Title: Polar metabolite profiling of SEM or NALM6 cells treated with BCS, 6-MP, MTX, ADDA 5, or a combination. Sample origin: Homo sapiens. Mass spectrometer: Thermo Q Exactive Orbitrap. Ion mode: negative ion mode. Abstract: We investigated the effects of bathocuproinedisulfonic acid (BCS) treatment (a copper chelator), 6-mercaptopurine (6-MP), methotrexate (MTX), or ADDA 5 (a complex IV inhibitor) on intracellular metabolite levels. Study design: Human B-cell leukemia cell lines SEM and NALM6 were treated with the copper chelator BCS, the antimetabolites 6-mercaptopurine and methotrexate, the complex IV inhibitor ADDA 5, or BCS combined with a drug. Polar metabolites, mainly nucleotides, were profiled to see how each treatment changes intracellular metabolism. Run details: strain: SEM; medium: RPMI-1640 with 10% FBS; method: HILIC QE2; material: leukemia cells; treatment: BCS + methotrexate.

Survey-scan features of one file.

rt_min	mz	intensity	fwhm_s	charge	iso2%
4.87	260.980	4.1e7	113	-	-
4.87	231.983	2.9e7	111	-	-
4.87	233.982	2.7e7	111	-	-
4.87	245.982	2.1e7	107	-	-
4.87	153.994	9.9e6	4	-	-
4.87	198.003	4.6e6	40	-	-
4.87	164.990	3.8e6	91	-	-
4.89	257.981	3.5e9	116	1	11
4.89	200.018	3.1e7	113	-	-
4.89	232.994	5.0e6	4	-	-
4.89	206.991	4.5e6	9	-	-
4.89	138.993	3.7e6	53	-	-
4.89	87.996	3.5e6	6	-	-
4.89	212.018	3.3e6	46	-	-
4.89	262.982	2.7e6	26	-	-
4.92	229.987	3.3e8	113	-	-
4.92	232.974	3.4e7	115	-	-
4.92	214.988	6.3e6	97	-	-
4.92	106.997	5.9e6	12	-	-
4.92	225.998	5.1e6	26	-	-
4.92	177.980	5.0e6	116	-	-
4.92	124.988	3.4e6	65	-	-
4.92	174.100	2.3e6	6	-	-
4.93	303.975	5.8e7	116	-	-
4.93	301.011	5.5e6	46	-	-
4.94	197.987	1.4e8	133	-	-
4.94	199.011	2.5e7	114	-	-
4.94	257.970	2.0e7	113	-	-
4.94	230.982	1.4e7	85	-	-
4.94	258.978	1.1e7	9	-	-
4.94	305.970	6.9e6	44	-	-
4.94	306.971	5.0e6	19	-	-
4.94	228.009	2.4e6	9	-	-
4.96	110.992	8.7e7	17	-	-
4.96	273.976	7.7e7	111	1	-
4.96	201.993	1.3e7	110	-	-
4.96	168.047	3.2e6	56	-	-
4.98	261.981	2.8e7	116	-	-
4.99	350.975	7.4e7	115	-	-
4.99	139.991	3.1e7	56	-	-
